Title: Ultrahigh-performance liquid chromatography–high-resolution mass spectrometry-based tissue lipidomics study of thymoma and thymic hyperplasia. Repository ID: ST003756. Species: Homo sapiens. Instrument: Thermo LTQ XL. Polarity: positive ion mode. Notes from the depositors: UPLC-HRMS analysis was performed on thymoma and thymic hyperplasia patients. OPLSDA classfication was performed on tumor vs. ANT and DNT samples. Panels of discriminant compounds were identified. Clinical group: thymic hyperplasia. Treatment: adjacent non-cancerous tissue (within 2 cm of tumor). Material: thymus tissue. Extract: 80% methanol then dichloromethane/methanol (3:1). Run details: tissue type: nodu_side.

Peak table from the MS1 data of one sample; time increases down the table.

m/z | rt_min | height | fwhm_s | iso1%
174.160 | 0.20 | 7.8e4 | 12 | -
118.086 | 0.24 | 8.8e4 | 11 | -
115.122 | 0.26 | 6.4e4 | 13 | -
115.122 | 0.32 | 6.9e4 | 11 | -
113.107 | 0.36 | 7.4e4 | 31 | -
174.160 | 0.38 | 8.2e4 | 10 | -
117.138 | 0.38 | 4.2e4 | 7 | -
384.347 | 0.46 | 6.0e4 | 8 | -
1010.809 | 0.46 | 1.2e4 | 4 | -
547.105 | 0.47 | 6.7e4 | 4 | -
533.321 | 0.47 | 4.3e4 | 4 | -
577.346 | 0.47 | 3.9e4 | 3 | -
555.333 | 0.47 | 2.9e4 | 4 | 46
511.307 | 0.47 | 2.6e4 | 4 | -
621.373 | 0.47 | 2.6e4 | 5 | -
643.385 | 0.49 | 1.8e4 | 5 | -
608.382 | 0.51 | 1.5e4 | 6 | -
216.063 | 0.51 | 1.3e4 | 8 | -
176.139 | 0.51 | 1.3e4 | 4 | -
126.021 | 0.52 | 8.4e4 | 7 | -
317.240 | 0.52 | 7.9e4 | 4 | -
196.810 | 0.52 | 5.7e4 | 4 | -
520.330 | 0.52 | 4.8e4 | 6 | -
525.284 | 0.52 | 4.5e4 | 5 | -
146.117 | 0.52 | 4.3e4 | 7 | -
169.986 | 0.52 | 4.0e4 | 6 | -
229.154 | 0.52 | 4.0e4 | 7 | -
345.271 | 0.52 | 3.6e4 | 4 | -
283.175 | 0.52 | 2.9e4 | 6 | -
569.310 | 0.52 | 2.8e4 | 4 | -
106.085 | 0.52 | 2.8e4 | 4 | -
160.133 | 0.52 | 2.8e4 | 5 | -
453.214 | 0.52 | 2.7e4 | 7 | -
118.122 | 0.52 | 2.7e4 | 4 | -
564.355 | 0.52 | 2.5e4 | 7 | -
196.864 | 0.52 | 1.4e4 | 4 | -
535.798 | 0.52 | 1.4e4 | 5 | -
172.119 | 0.52 | 1.3e4 | 4 | -
140.902 | 0.52 | 1.3e4 | 4 | -
579.824 | 0.52 | 1.0e4 | 4 | -
172.094 | 0.54 | 7.8e4 | 5 | -
354.893 | 0.54 | 7.0e4 | 4 | -
566.885 | 0.54 | 6.6e4 | 4 | -
389.255 | 0.54 | 6.0e4 | 5 | -
488.869 | 0.54 | 6.0e4 | 4 | -
105.103 | 0.54 | 5.7e4 | 4 | -
120.101 | 0.54 | 4.9e4 | 5 | -
274.881 | 0.54 | 4.8e4 | 5 | -
624.844 | 0.54 | 3.7e4 | 4 | -
140.067 | 0.54 | 3.3e4 | 4 | -
504.843 | 0.54 | 2.5e4 | 5 | -
420.883 | 0.54 | 2.4e4 | 4 | -
410.853 | 0.54 | 2.3e4 | 4 | -
446.892 | 0.54 | 2.2e4 | 5 | -
218.919 | 0.54 | 2.2e4 | 5 | -
640.817 | 0.54 | 2.1e4 | 4 | -
148.934 | 0.54 | 2.1e4 | 5 | -
138.906 | 0.54 | 2.0e4 | 5 | -
617.232 | 0.54 | 1.8e4 | 4 | -
143.048 | 0.54 | 1.6e4 | 7 | -
280.091 | 0.54 | 1.5e4 | 8 | -
284.206 | 0.54 | 1.4e4 | 8 | -
218.138 | 0.54 | 1.4e4 | 7 | -
118.084 | 0.54 | 1.0e4 | 4 | -
238.045 | 0.54 | 9.0e3 | 4 | -
166.122 | 0.55 | 8.1e4 | 4 | -
171.028 | 0.55 | 7.9e4 | 4 | -
446.885 | 0.55 | 7.6e4 | 5 | -
121.974 | 0.55 | 7.5e4 | 5 | -
136.048 | 0.55 | 7.4e4 | 4 | -
195.122 | 0.55 | 6.8e4 | 6 | -
368.870 | 0.55 | 6.7e4 | 5 | -
497.233 | 0.55 | 6.4e4 | 5 | -
235.180 | 0.55 | 5.5e4 | 4 | -
292.180 | 0.55 | 4.3e4 | 5 | -
212.149 | 0.55 | 3.7e4 | 7 | -
198.689 | 0.55 | 2.8e4 | 11 | -
123.971 | 0.55 | 2.7e4 | 5 | -
582.858 | 0.55 | 2.4e4 | 4 | -
541.258 | 0.55 | 2.3e4 | 4 | -
331.273 | 0.55 | 2.2e4 | 5 | -
370.867 | 0.55 | 2.0e4 | 4 | -
276.877 | 0.55 | 1.9e4 | 5 | -
268.180 | 0.55 | 1.8e4 | 5 | -
152.022 | 0.55 | 1.8e4 | 4 | -
157.170 | 0.55 | 1.7e4 | 5 | -
342.154 | 0.55 | 1.7e4 | 4 | -
290.855 | 0.55 | 1.7e4 | 4 | -
203.150 | 0.55 | 1.6e4 | 4 | -
548.824 | 0.55 | 1.6e4 | 4 | -
514.872 | 0.55 | 1.6e4 | 4 | -
353.176 | 0.55 | 1.4e4 | 4 | -
269.087 | 0.55 | 1.3e4 | 6 | -
182.081 | 0.56 | 7.1e4 | 4 | -
242.925 | 0.56 | 7.1e4 | 4 | -
133.096 | 0.56 | 6.4e4 | 5 | -
306.263 | 0.56 | 6.0e4 | 6 | -
273.167 | 0.56 | 5.8e4 | 4 | -
378.898 | 0.56 | 5.5e4 | 5 | -
233.078 | 0.56 | 4.5e4 | 5 | -
